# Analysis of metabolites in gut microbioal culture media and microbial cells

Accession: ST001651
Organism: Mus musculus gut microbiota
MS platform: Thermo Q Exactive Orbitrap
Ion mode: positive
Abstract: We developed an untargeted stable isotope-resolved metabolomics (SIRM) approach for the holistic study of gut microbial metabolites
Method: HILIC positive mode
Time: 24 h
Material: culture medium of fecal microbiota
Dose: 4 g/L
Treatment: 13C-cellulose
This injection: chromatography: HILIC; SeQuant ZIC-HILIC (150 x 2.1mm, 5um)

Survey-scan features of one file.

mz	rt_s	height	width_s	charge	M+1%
173.0379	240	2.5e6	10	-	-
167.0814	240	2.2e6	17	-	-
215.1024	240	2.0e6	43	-	-
186.0760	240	1.9e6	11	-	-
366.1766	240	1.6e6	7	-	-
265.2381	240	1.4e6	9	-	-
534.2660	240	1.3e6	10	-	-
202.0531	240	1.1e6	11	-	-
283.2487	240	9.7e5	9	-	-
620.2733	240	8.3e5	13	-	-
319.2697	240	8.0e5	7	-	-
200.0373	240	6.5e5	6	-	-
100.0219	240	6.2e5	6	-	-
165.0684	240	6.1e5	14	-	-
511.2876	240	5.8e5	6	-	-
124.0394	241	5.5e6	7	-	-
209.0919	241	4.9e6	9	1	11
205.0640	241	4.8e6	9	-	-
272.1600	241	4.5e6	11	1	14
195.0763	241	4.4e6	11	1	13
253.1179	241	4.1e6	9	-	-
269.1603	241	3.9e6	11	1	13
246.1445	241	3.9e6	10	1	9
199.0534	241	3.6e6	9	-	-
286.1392	241	3.6e6	9	-	-
347.1918	241	3.2e6	11	-	-
475.2211	241	3.1e6	10	1	23
343.1969	241	3.0e6	31	-	-
160.0967	241	2.9e6	10	-	-
219.0255	241	2.9e6	7	-	-
185.0379	241	2.5e6	9	-	-
260.1025	241	2.5e6	9	-	-
144.1018	241	2.4e6	9	-	-
184.1079	241	2.4e6	10	-	-
260.1601	241	2.3e6	10	-	-
172.0967	241	2.2e6	14	-	-
218.1385	241	2.0e6	9	-	-
241.1291	241	1.9e6	9	-	-
276.1549	241	1.9e6	9	-	-
233.0410	241	1.8e6	10	-	-
306.1653	241	1.8e6	10	-	-
456.2080	241	1.7e6	9	-	-
295.1397	241	1.7e6	9	-	-
276.1280	241	1.6e6	9	-	-
238.1071	241	1.6e6	17	-	-
171.0221	241	1.3e6	7	-	-
132.0961	241	1.3e6	10	-	-
321.2013	241	1.2e6	9	-	-
234.1333	241	1.1e6	10	-	-
247.0744	241	1.0e6	7	-	-
231.0796	241	1.0e6	16	-	-
369.1760	241	9.9e5	10	-	-
813.4325	241	9.7e5	10	1	71
245.1492	241	9.6e5	23	-	-
142.0863	241	9.5e5	16	-	-
311.0183	241	9.3e5	9	-	-
217.1181	241	9.0e5	11	-	-
258.1445	241	9.0e5	11	-	-
340.1862	241	8.8e5	11	-	-
357.1760	241	8.7e5	10	-	-
414.2339	241	8.4e5	9	-	-
138.0549	241	8.4e5	9	-	-
286.0852	241	7.6e5	20	-	-
491.2484	241	7.6e5	7	-	-
228.0797	241	7.6e5	7	-	-
226.0982	241	7.3e5	7	-	-
712.3856	241	7.2e5	9	-	-
184.0967	241	7.1e5	16	-	-
178.0860	241	7.1e5	11	-	-
287.0691	241	7.0e5	6	-	-
303.1909	241	6.9e5	7	-	-
322.0230	241	6.9e5	6	-	-
274.1390	241	6.8e5	9	-	-
261.9691	241	6.8e5	6	-	-
472.2430	241	6.7e5	6	-	-
188.0916	241	6.6e5	11	-	-
262.0853	241	6.4e5	7	-	-
297.1457	241	6.3e5	9	-	-
208.0637	241	6.3e5	6	-	-
283.1397	241	6.2e5	11	-	-
408.3101	241	6.1e5	10	-	-
294.1442	241	6.0e5	11	-	-
193.9939	241	5.9e5	7	-	-
302.1704	241	5.6e5	14	-	-
340.1497	241	5.5e5	9	-	-
263.1020	241	5.5e5	6	-	-
404.1841	241	5.3e5	6	-	-
298.1393	241	5.1e5	11	-	-
400.2184	241	5.1e5	7	-	-
239.1025	241	5.0e5	10	-	-
430.2287	241	5.0e5	10	-	-
284.1236	241	5.0e5	10	-	-
143.1179	241	4.9e5	9	-	-
178.0531	242	4.9e6	9	1	17
224.0914	242	3.0e6	11	-	-
160.0426	242	2.9e6	14	-	-
211.1188	242	2.8e6	9	-	-
526.1956	242	2.5e6	17	1	31
181.0632	242	2.4e6	10	-	-
163.0527	242	1.7e6	13	-	-
271.1071	242	1.6e6	11	-	-
306.2017	242	1.6e6	7	-	-
586.2859	242	1.6e6	13	1	26
182.0810	242	1.6e6	19	-	-
450.3639	242	1.1e6	7	-	-
356.1917	242	1.1e6	13	-	-
241.1180	242	1.0e6	19	-	-
194.0922	242	9.0e5	9	-	-
402.1684	242	8.7e5	21	-	-
280.1288	242	8.6e5	13	-	-
206.0808	242	8.5e5	6	-	-
233.0914	242	8.4e5	10	-	-
188.1391	242	7.9e5	19	-	-
309.1473	242	7.7e5	6	-	-
333.1472	242	6.7e5	7	-	-
443.2491	242	6.0e5	16	-	-
266.1130	242	5.7e5	17	-	-
114.0376	242	5.4e5	9	-	-
112.0760	242	5.3e5	11	-	-
619.3069	242	5.3e5	11	-	-
274.0850	242	5.2e5	11	-	-
256.1288	242	4.9e5	11	-	-
283.1647	242	4.8e5	11	-	-
229.1180	244	2.7e6	16	-	-
187.1076	244	2.1e6	23	-	-
343.1604	244	1.4e6	16	-	-
551.2923	244	1.4e6	14	1	29
213.0655	244	1.1e6	17	-	-
210.0872	244	6.7e5	9	-	-
193.1083	244	6.1e5	7	-	-
164.0374	244	5.6e5	13	-	-
290.0510	244	5.0e5	10	-	-
152.0342	245	2.2e6	11	-	-
376.1859	245	1.7e6	24	-	-
169.0606	245	1.5e6	13	-	-
150.0913	245	7.9e5	10	-	-
150.0661	245	6.6e5	7	-	-
256.0813	245	5.7e5	13	-	-
512.2277	245	5.0e5	19	-	-
113.0348	247	5.6e6	7	-	-
89.1078	247	4.9e6	16	-	-
153.0657	247	4.1e6	16	-	-
134.1175	247	1.8e6	9	-	-
398.2223	247	1.2e6	21	-	-
186.1235	247	1.2e6	26	-	-
568.3083	247	1.1e6	16	-	-
250.0931	247	9.4e5	10	-	-
170.0923	247	5.2e5	10	-	-
522.3778	248	6.0e5	10	-	-
253.1002	248	6.0e5	14	-	-
524.3937	248	5.5e5	13	-	-
266.0588	248	5.2e5	11	-	-
266.1242	248	5.2e5	11	-	-
358.1964	250	1.7e6	34	1	18
167.0562	250	9.2e5	7	-	-
260.1424	250	5.9e5	9	-	-
183.0334	251	2.3e6	9	-	-
132.0967	251	2.2e6	21	-	-
514.2862	251	1.9e6	20	-	-
88.0221	251	1.1e6	14	-	-
445.1743	251	8.1e5	20	-	-
161.9677	252	5.5e6	17	-	-
135.0302	252	1.8e6	16	-	-
151.0865	252	1.1e6	11	-	-
186.1124	252	8.4e5	13	-	-
273.1202	252	8.1e5	11	-	-
242.1020	252	6.3e5	23	-	-
299.1233	252	5.7e5	11	-	-
223.1277	252	5.6e5	13	-	-
338.1814	252	5.5e5	16	-	-
117.0563	254	4.8e6	9	-	-
268.1036	254	2.4e6	10	1	25
185.1283	254	1.8e6	14	-	-
604.2964	254	1.7e6	17	1	33
257.1127	254	1.0e6	14	-	-
117.0500	254	9.9e5	6	-	-
314.0799	254	9.7e5	20	-	-
207.0874	254	8.8e5	16	-	-
207.1126	254	6.8e5	26	-	-
291.1546	254	5.4e5	16	-	-
225.0805	254	5.2e5	19	-	-
163.9634	254	4.9e5	14	-	-
99.0557	255	3.8e6	9	-	-
230.1448	255	3.6e6	11	-	-
81.0454	255	2.7e6	9	-	-
331.1969	255	1.8e6	9	1	16
85.0402	255	8.3e5	7	-	-
344.2004	255	5.6e5	23	-	-
382.1964	255	4.9e5	11	-	-
178.0983	257	2.1e6	16	-	-
129.0660	257	1.5e6	9	-	-
253.1290	257	1.4e6	23	-	-
593.3323	257	1.3e6	17	1	46
236.1025	257	1.0e6	17	-	-
279.0462	257	8.6e5	23	-	-
214.0023	257	5.8e5	21	-	-
388.0366	257	5.3e5	6	-	-
376.1530	257	4.8e5	10	-	-
176.0916	258	4.3e6	19	1	14
196.0459	258	1.8e6	19	-	-
591.3161	258	1.5e6	13	1	38
293.0883	258	1.5e6	10	-	-
358.1602	258	1.3e6	13	-	-
259.1108	258	6.4e5	14	-	-
198.0526	258	6.2e5	17	-	-
158.1175	258	5.8e5	27	-	-
527.2159	258	5.1e5	21	-	-
230.0479	260	5.2e6	7	1	9
300.1185	260	3.7e6	10	1	12
90.0555	260	2.9e6	13	-	-
593.2677	260	2.5e6	11	1	32
245.0953	260	2.5e6	10	1	18
289.1212	260	2.4e6	14	1	17
204.1228	260	2.3e6	31	1	11
578.2806	260	2.0e6	29	1	32
342.0491	260	1.9e6	9	-	-
151.0613	260	1.4e6	11	-	-
272.1236	260	1.3e6	14	-	-
214.0607	260	1.2e6	7	-	-
206.0559	260	1.1e6	9	-	-
352.1607	260	9.2e5	13	-	-
439.2177	260	8.0e5	11	-	-
507.2551	260	7.4e5	11	-	-
326.1156	260	7.3e5	9	-	-
473.1437	260	7.0e5	9	-	-
323.1053	260	6.6e5	10	-	-
258.1444	260	6.5e5	13	-	-
301.1388	260	6.5e5	16	-	-
227.0481	260	5.6e5	9	-	-
309.0931	260	5.5e5	6	-	-
189.0692	260	5.3e5	13	-	-
218.0844	260	5.2e5	6	-	-
287.1164	260	5.2e5	11	-	-
319.1312	260	5.0e5	9	-	-
377.1365	260	4.8e5	7	-	-
156.0654	261	5.6e6	16	1	10
246.1444	261	5.3e6	11	1	10
205.1181	261	4.6e6	14	1	9
245.9741	261	3.4e6	11	-	-
86.0606	261	3.0e6	9	-	-
212.0485	261	2.9e6	11	-	-
174.0759	261	2.6e6	23	-	-
244.0747	261	2.5e6	7	-	-
237.0904	261	2.2e6	10	1	16
260.0695	261	1.9e6	9	-	-
197.0919	261	1.9e6	26	-	-
227.1135	261	1.9e6	23	-	-
203.1024	261	1.6e6	30	-	-
243.0431	261	1.6e6	7	-	-
114.0552	261	1.6e6	13	-	-
234.1331	261	1.5e6	9	-	-
702.3653	261	1.5e6	21	1	37
168.0653	261	1.4e6	13	-	-
200.0919	261	1.3e6	13	-	-
175.0534	261	1.2e6	11	-	-
243.1335	261	1.2e6	60	-	-
277.1753	261	1.1e6	10	-	-
217.0716	261	1.0e6	9	-	-
665.3124	261	9.8e5	16	1	44
409.1836	261	9.6e5	10	-	-
270.1082	261	9.5e5	43	-	-
215.0483	261	9.0e5	9	-	-
281.1238	261	8.4e5	11	-	-
132.0114	261	7.5e5	21	-	-
271.0853	261	7.1e5	10	-	-
561.2031	261	7.0e5	16	-	-
210.0702	261	6.8e5	16	-	-
555.2435	261	5.6e5	9	-	-
188.0704	261	5.5e5	11	-	-
242.0954	261	5.5e5	10	-	-
275.1595	261	5.4e5	10	-	-
162.0547	261	5.1e5	10	-	-
271.1298	261	5.1e5	9	-	-
297.1441	261	4.9e5	7	-	-
678.3188	262	3.0e6	16	1	44
158.0963	262	2.6e6	16	1	15
208.0635	262	1.7e6	10	-	-
305.1701	262	1.5e6	13	-	-
290.1703	262	8.7e5	11	-	-
164.0374	262	7.6e5	10	-	-
230.0943	262	7.6e5	13	-	-
162.0759	262	7.2e5	21	-	-
236.0581	262	7.1e5	13	-	-
407.1772	262	6.3e5	13	-	-
174.0548	262	6.1e5	10	-	-
293.1124	262	6.0e5	26	-	-
247.9698	262	5.8e5	10	-	-
189.0868	262	5.5e5	9	-	-
244.1110	262	5.5e5	11	-	-
115.0868	264	5.6e6	6	-	-
183.0914	264	2.7e6	11	-	-
185.1071	264	2.2e6	16	-	-
278.1129	264	1.8e6	11	-	-
181.0718	264	1.1e6	11	-	-
246.1372	264	7.6e5	7	-	-
101.0713	264	5.4e5	19	-	-
292.1297	265	3.3e6	19	1	14
500.2340	265	2.8e6	37	-	-
225.1231	265	1.7e6	14	-	-
210.1002	265	1.1e6	10	-	-
137.0705	265	8.5e5	11	-	-
238.1544	265	5.3e5	20	-	-
270.0901	265	4.8e5	14	-	-
72.0815	267	5.2e6	19	-	-
123.0554	267	4.7e6	11	-	-
158.0923	267	2.8e6	9	-	-
132.0970	267	2.5e6	30	-	-
203.0482	267	1.7e6	26	-	-
316.1496	267	8.7e5	33	-	-
110.0603	267	7.1e5	9	-	-
86.0942	267	6.6e5	23	-	-
146.1650	267	4.9e5	21	-	-
173.0919	268	3.8e6	14	-	-
140.0750	268	3.2e6	10	-	-
151.1229	268	1.5e6	36	-	-
119.0353	268	1.4e6	10	-	-
353.1335	268	1.0e6	20	-	-
282.1553	268	6.1e5	13	-	-
87.0940	268	5.5e5	17	-	-
168.0145	269	4.2e6	20	-	-
132.1421	269	1.0e6	43	-	-
78.9677	269	7.0e5	17	-	-
146.1174	271	1.7e6	19	-	-
292.1860	271	1.1e6	23	-	-
285.0323	271	7.6e5	20	-	-
247.0919	271	5.9e5	11	-	-
228.0974	271	5.2e5	13	-	-
123.0553	272	5.2e6	6	-	-
331.0375	272	2.5e6	27	1	16
100.0396	272	2.5e6	6	-	-
201.0867	272	1.2e6	27	-	-
229.1291	272	6.6e5	16	-	-
150.9881	274	2.0e6	21	-	-
70.0658	274	1.2e6	7	-	-
248.1136	274	6.3e5	17	-	-
87.1003	275	5.6e6	23	-	-
212.0736	275	3.3e6	11	1	15
161.0919	275	1.7e6	27	-	-
117.0660	275	1.7e6	11	-	-
118.0532	275	1.6e6	10	-	-
224.1025	275	7.3e5	16	-	-
254.1719	275	4.8e5	11	-	-
132.0975	277	2.3e6	29	-	-
279.1306	277	1.7e6	10	-	-
255.0792	277	1.0e6	14	-	-
160.0967	277	8.6e5	14	-	-
133.0316	277	7.6e5	34	-	-
117.0562	277	6.6e5	10	-	-
223.1438	277	5.5e5	13	-	-
198.0870	277	5.1e5	10	-	-
214.0642	278	3.8e6	34	-	-
201.1230	278	1.2e6	34	-	-
215.0926	279	2.4e6	19	-	-
167.0696	279	1.2e6	13	-	-
194.0844	279	8.1e5	29	-	-
143.0814	281	4.3e6	19	1	10
212.1026	281	3.4e6	43	1	11
132.0969	281	2.6e6	39	-	-
74.0971	281	2.4e6	31	-	-
150.0582	281	1.2e6	51	-	-
331.1367	281	9.9e5	9	1	24
127.0503	281	6.2e5	34	-	-
370.2327	281	5.3e5	19	-	-
174.0218	281	5.2e5	27	-	-
117.0933	281	4.9e5	7	-	-
241.1179	282	5.8e5	29	-	-
227.0658	284	5.8e6	13	1	10
317.1811	284	8.2e5	17	-	-
103.0544	285	1.0e6	7	-	-
70.0659	287	3.0e6	9	-	-
291.1305	287	9.3e5	9	-	-
258.0282	287	6.7e5	23	-	-
131.0491	288	5.6e6	6	-	-
169.0605	288	5.2e6	17	-	-
223.1073	288	2.1e6	16	1	12
132.1426	288	1.0e6	9	-	-
248.0694	288	9.8e5	26	-	-
184.0424	288	8.3e5	13	-	-
132.1118	288	4.9e5	37	-	-
171.1125	289	2.4e6	23	1	6
166.1421	289	1.8e6	11	-	-
237.9986	289	1.1e6	9	-	-
91.0541	289	9.4e5	6	-	-
216.0857	289	7.2e5	27	-	-
105.0661	289	6.4e5	9	-	-
166.1096	289	6.0e5	7	-	-
222.0791	289	5.3e5	14	-	-
351.1653	291	1.7e6	13	1	38
245.1126	291	1.4e6	13	-	-
471.2184	291	7.0e5	26	-	-
160.0757	291	6.6e5	11	-	-
107.0494	292	3.2e6	9	-	-
177.1019	292	2.6e6	14	-	-
77.0385	292	8.8e5	7	-	-
119.0730	292	8.1e5	23	-	-
392.1802	292	7.8e5	7	-	-
292.1290	292	6.2e5	9	-	-
178.0857	292	5.5e5	9	-	-
87.1007	294	4.2e6	10	-	-
166.0757	294	2.4e6	14	-	-
